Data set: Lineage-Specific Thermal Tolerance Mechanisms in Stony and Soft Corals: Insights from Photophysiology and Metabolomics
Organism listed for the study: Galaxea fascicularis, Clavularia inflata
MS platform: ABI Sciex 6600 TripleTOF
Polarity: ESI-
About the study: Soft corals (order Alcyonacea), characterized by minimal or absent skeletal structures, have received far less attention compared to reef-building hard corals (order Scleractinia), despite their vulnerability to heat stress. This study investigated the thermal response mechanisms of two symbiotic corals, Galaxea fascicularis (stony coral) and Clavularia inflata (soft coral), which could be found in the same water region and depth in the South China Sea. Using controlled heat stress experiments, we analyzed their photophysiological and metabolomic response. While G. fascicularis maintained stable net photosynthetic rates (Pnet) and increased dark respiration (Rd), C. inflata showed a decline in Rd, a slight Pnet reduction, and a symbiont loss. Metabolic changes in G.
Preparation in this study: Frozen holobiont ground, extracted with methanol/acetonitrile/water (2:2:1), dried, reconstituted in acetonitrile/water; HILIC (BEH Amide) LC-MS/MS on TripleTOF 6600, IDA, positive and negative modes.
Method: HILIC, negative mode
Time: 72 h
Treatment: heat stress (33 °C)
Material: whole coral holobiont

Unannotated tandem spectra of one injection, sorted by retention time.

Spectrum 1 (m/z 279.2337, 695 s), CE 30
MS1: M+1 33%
154.918 999
61.990 759
119.020 175

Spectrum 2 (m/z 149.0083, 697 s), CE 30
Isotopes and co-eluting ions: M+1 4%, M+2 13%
61.988 999
63.994 898
92.027 630
121.031 373
74.990 219
59.969 188
41.999 180
66.014 164
107.048 157
93.035 117
59.012 93
66.003 45
106.045 42

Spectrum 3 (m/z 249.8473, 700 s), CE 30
61.989 999

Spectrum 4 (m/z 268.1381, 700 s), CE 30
98.954 999
61.989 882
143.000 554
124.042 430
59.015 356
101.973 234
184.026 210
78.960 206
66.002 188
126.053 130
240.022 120
138.053 91

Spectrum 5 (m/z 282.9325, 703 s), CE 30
248.984 999
61.988 931
178.982 791
112.954 269
59.014 259
85.027 156
248.959 133
180.937 114

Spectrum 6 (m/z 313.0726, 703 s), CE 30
91.020 999
276.875 615
188.943 423
258.927 397
74.989 267
59.014 260

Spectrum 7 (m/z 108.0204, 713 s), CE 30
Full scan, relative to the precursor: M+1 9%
66.012 999
99.926 391
45.995 166
99.935 130
90.008 124
61.988 103

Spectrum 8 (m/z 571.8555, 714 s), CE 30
146.965 999
231.941 410
316.916 198
405.837 173
248.976 145
116.927 141
468.895 140
316.901 139
320.870 84
61.989 51

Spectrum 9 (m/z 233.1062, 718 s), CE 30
196.905 999
214.913 848
154.946 179
136.936 105
83.050 73
61.989 64
217.125 63
81.035 60
76.972 31
59.015 31
175.108 23
